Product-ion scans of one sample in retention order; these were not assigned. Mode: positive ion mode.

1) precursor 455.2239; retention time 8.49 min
455.2239  100%
95.0847  8%
437.2245  7%
109.1001  7%
123.1158  6%
127.1105  6%
147.1157  6%
121.1000  5%
189.0903  5%
423.1732  5%

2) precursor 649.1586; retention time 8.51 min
487.2838  100%
195.0015  20%
367.2411  20%
488.2889  19%
521.2443  16%
349.2333  15%
347.0926  13%
176.9913  12%
368.2473  7%
522.2416  6%

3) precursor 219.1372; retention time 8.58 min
219.1382  100%
177.1264  54%
159.1159  9%
201.1261  9%
149.0953  9%
173.1313  9%
177.0896  6%
159.0795  5%
145.1004  4%
191.1050  4%

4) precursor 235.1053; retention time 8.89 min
235.1051  100%
151.0383  50%
111.0530  19%
152.0415  3%

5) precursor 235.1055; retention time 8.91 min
235.1051  100%
151.0383  46%
111.0530  17%
152.0416  2%

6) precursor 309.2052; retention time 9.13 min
253.1419  100%
309.2068  55%
291.1939  36%
235.1314  29%
179.1055  16%
161.0951  11%
193.1212  11%
235.1663  10%
57.0694  10%
221.1159  9%

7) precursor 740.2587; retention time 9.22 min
574.3704  100%
576.3820  54%
575.3736  37%
577.3887  13%
578.3922  8%
132.1011  8%
400.2313  6%
612.3430  5%
740.2590  5%
480.2928  5%

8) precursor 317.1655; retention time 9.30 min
317.1682  100%
172.0803  52%
154.1076  35%
170.0847  13%
171.0882  6%
156.1139  4%
155.1110  3%
186.1637  3%
285.1077  2%
116.9561  2%

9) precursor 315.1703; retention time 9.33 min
315.1684  100%
170.0845  61%
154.1075  34%
283.1122  4%
186.1638  3%
181.0855  2%
251.0561  2%
116.9729  2%
297.1822  2%
153.1011  2%

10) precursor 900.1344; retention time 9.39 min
572.3537  100%
574.3696  91%
736.2404  12%
400.2295  10%
608.3300  9%
576.3864  9%
132.1009  8%
320.1676  8%
190.1063  8%
738.2595  7%

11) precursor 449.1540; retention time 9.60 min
426.1371  100%
421.1317  39%
403.1211  30%
444.1477  29%
449.1550  14%
408.1253  11%
155.0094  7%
313.2718  6%
383.0953  4%
136.9988  3%

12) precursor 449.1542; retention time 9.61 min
426.1369  100%
421.1317  38%
444.1477  32%
403.1208  30%
155.0095  13%
449.1543  12%
408.1251  11%
313.2719  10%
136.9990  7%
193.0244  4%

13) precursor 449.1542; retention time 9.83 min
321.2015  100%
421.1313  51%
403.1211  43%
426.1364  30%
383.0940  11%
444.1470  9%
408.1244  7%
155.0098  5%
385.1102  4%
95.0848  4%

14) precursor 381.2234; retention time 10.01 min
381.2275  100%
363.2282  20%
349.2126  20%
173.0942  16%
119.0841  15%
211.0914  15%
213.1259  13%
107.0841  12%
175.1106  12%
157.0995  12%

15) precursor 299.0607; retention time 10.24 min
253.1927  100%
281.1877  99%
257.1523  85%
239.1412  81%
239.1765  68%
287.9961  55%
243.1380  54%
271.1693  53%
229.1197  53%
161.0943  46%

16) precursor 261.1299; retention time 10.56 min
261.1288  100%
261.0687  43%
261.1822  18%
261.2189  4%
260.0563  2%

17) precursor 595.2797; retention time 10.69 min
595.2773  100%
534.2541  20%
535.2567  18%
533.2502  2%
565.2328  1%
460.2209  1%
566.2759  1%
462.2280  1%
567.2761  1%
461.2197  1%

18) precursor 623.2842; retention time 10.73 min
623.2756  100%
562.2492  89%
563.2527  33%
591.2552  32%
531.2348  31%
594.2736  27%
559.2302  19%
534.2552  16%
549.2453  13%
388.2014  11%

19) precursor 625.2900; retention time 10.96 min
547.2562  100%
607.2780  32%
575.2485  26%
625.2843  22%
546.2515  11%
171.0133  7%
152.0604  5%
246.0420  5%
88.0660  5%
337.2547  5%

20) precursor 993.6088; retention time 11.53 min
993.6046  100%
481.2748  13%
535.3177  13%
681.3685  11%
313.2345  8%
735.4164  7%
275.1140  4%
881.4779  4%
267.7735  4%
206.0838  4%

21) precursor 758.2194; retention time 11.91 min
299.0593  100%
359.0257  66%
167.0542  32%
239.0932  28%
225.0412  22%
355.0672  21%
415.0343  21%
91.0565  18%
149.0437  18%
344.9734  18%

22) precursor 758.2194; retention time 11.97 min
299.0594  100%
359.0257  63%
167.0542  32%
239.0932  29%
355.0672  24%
225.0414  22%
415.0337  21%
91.0564  16%
149.0438  16%
344.9744  15%

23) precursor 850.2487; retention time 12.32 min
355.0671  100%
359.0251  58%
299.0598  41%
285.0077  32%
223.0620  24%
167.0546  12%
281.0496  12%
303.0197  11%
268.9763  11%
225.0428  10%

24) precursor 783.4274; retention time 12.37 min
555.2167  100%
783.4233  50%
556.2199  18%
270.9842  11%
273.1777  9%
329.0246  6%
288.9941  3%

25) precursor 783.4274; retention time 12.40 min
555.2166  100%
783.4236  49%
556.2197  25%
270.9838  12%
273.1783  10%
329.0256  5%

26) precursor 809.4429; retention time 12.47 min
555.2171  100%
809.4391  80%
581.2324  56%
270.9846  16%
299.1939  10%
556.2194  8%
329.0264  8%
273.1789  7%
582.2324  4%
288.9951  4%

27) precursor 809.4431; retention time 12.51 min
555.2167  100%
809.4391  82%
581.2322  58%
270.9839  17%
556.2209  10%
329.0255  8%
273.1782  7%
299.1946  7%
582.2310  7%
288.9944  4%

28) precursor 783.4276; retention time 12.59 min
555.2170  100%
783.4240  47%
556.2202  22%
270.9842  10%
273.1785  9%
329.0257  5%

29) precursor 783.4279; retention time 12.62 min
555.2172  100%
783.4241  51%
556.2205  23%
270.9844  11%
273.1784  8%
329.0253  5%
288.9948  2%

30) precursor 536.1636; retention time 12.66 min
299.0596  100%
167.0542  28%
344.9738  17%
415.0335  17%
149.0438  16%
281.0488  15%
359.0259  14%
239.0933  8%
223.0622  7%
91.0566  7%

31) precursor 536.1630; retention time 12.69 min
299.0594  100%
167.0541  24%
281.0482  18%
344.9728  15%
359.0254  15%
415.0351  14%
149.0440  10%
223.0627  9%
239.0930  7%
91.0564  6%

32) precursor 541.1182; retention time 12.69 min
541.1160  100%
533.6790  7%
316.0746  7%
74.9299  7%
330.2944  7%
411.3028  7%
320.8064  6%
93.0246  6%
221.1503  6%
252.9406  6%

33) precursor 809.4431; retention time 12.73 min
555.2162  100%
809.4377  87%
581.2319  54%
270.9840  20%
329.0247  9%
273.1777  9%
299.1934  8%
583.2451  3%
216.1743  3%
50.9651  3%

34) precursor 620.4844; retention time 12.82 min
620.4880  100%
362.2638  45%
348.2484  21%
562.4333  6%
334.2326  6%
606.5042  2%
86.0206  2%
239.1455  2%
277.7046  2%
53.0120  2%

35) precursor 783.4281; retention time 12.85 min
555.2173  100%
783.4241  52%
273.1783  10%
270.9839  8%
329.0265  4%
556.2130  2%

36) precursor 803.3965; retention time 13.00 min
555.2171  100%
575.1859  86%
803.3934  78%
270.9842  24%
329.0266  13%
293.1471  11%
273.1780  8%
288.9952  5%
652.4432  3%
453.2827  2%

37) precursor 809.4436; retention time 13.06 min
555.2169  100%
809.4383  97%
581.2321  85%
270.9842  22%
299.1940  12%
329.0268  10%
273.1764  9%
751.5175  6%
185.0140  4%
776.9277  3%

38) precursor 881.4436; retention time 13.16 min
603.2164  100%
605.2321  75%
881.4381  63%
270.9839  31%
604.2198  24%
323.1940  19%
329.0255  19%
321.1781  15%
606.2383  14%
288.9943  5%

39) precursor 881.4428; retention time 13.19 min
603.2169  100%
605.2327  80%
881.4391  72%
270.9843  29%
604.2206  22%
329.0259  17%
606.2357  16%
323.1943  15%
321.1783  14%
288.9918  4%

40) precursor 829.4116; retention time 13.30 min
555.2170  100%
829.4076  31%
601.2017  17%
319.1613  14%
329.0256  13%
270.9846  11%
273.1797  4%

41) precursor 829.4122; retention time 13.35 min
555.2168  100%
829.4084  33%
601.2018  18%
329.0266  14%
319.1620  13%
270.9835  12%
273.1762  3%
531.3547  3%
457.6651  2%

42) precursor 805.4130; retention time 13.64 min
555.2168  100%
577.2013  99%
805.4070  92%
270.9847  21%
329.0262  16%
295.1625  14%
273.1796  11%
288.9946  5%
119.8796  4%
573.6692  3%

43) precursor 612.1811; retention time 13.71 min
357.0655  100%
355.0674  58%
239.0933  39%
356.0683  36%
299.0596  32%
91.0565  32%
301.0573  26%
285.0075  26%
287.0052  23%
167.0542  22%

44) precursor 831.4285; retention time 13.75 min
555.2166  100%
831.4225  67%
603.2159  48%
270.9839  17%
329.0252  13%
321.1779  12%
273.1788  8%
556.2241  8%
604.2170  4%
288.9937  3%

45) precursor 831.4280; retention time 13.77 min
555.2177  100%
831.4247  60%
603.2178  58%
556.2208  20%
270.9844  20%
604.2211  13%
321.1783  12%
329.0258  12%
273.1790  9%
288.9933  4%

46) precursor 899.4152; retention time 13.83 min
831.4243  100%
555.2167  59%
603.2167  34%
270.9850  8%
345.0224  7%
273.1799  4%
329.0262  3%
79.0796  3%
403.1556  3%
299.1740  3%

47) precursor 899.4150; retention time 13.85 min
831.4226  100%
555.2169  56%
603.2156  38%
270.9821  7%
345.0187  7%
232.9438  5%
321.1744  4%
751.1694  3%
583.8542  3%
604.8520  3%

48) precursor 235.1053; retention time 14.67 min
235.1043  100%
151.0380  51%
111.0527  18%
207.0535  4%
189.1272  4%
175.0743  4%
217.1210  4%
175.1101  4%
189.0901  3%
217.0843  3%

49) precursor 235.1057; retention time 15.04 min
235.1057  100%
151.0380  44%
111.0528  14%
217.1208  4%
175.1113  4%
217.0841  4%
175.0739  3%
189.0901  3%
161.0951  3%
147.0800  3%

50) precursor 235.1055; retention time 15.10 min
235.1056  100%
151.0380  42%
111.0528  14%
189.1257  5%
217.1215  4%
189.0908  4%
207.1013  4%
175.0746  4%
175.1109  3%
217.0857  3%

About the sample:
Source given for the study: environmental samples
Acquired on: LTQ Orbitrap Elite
Study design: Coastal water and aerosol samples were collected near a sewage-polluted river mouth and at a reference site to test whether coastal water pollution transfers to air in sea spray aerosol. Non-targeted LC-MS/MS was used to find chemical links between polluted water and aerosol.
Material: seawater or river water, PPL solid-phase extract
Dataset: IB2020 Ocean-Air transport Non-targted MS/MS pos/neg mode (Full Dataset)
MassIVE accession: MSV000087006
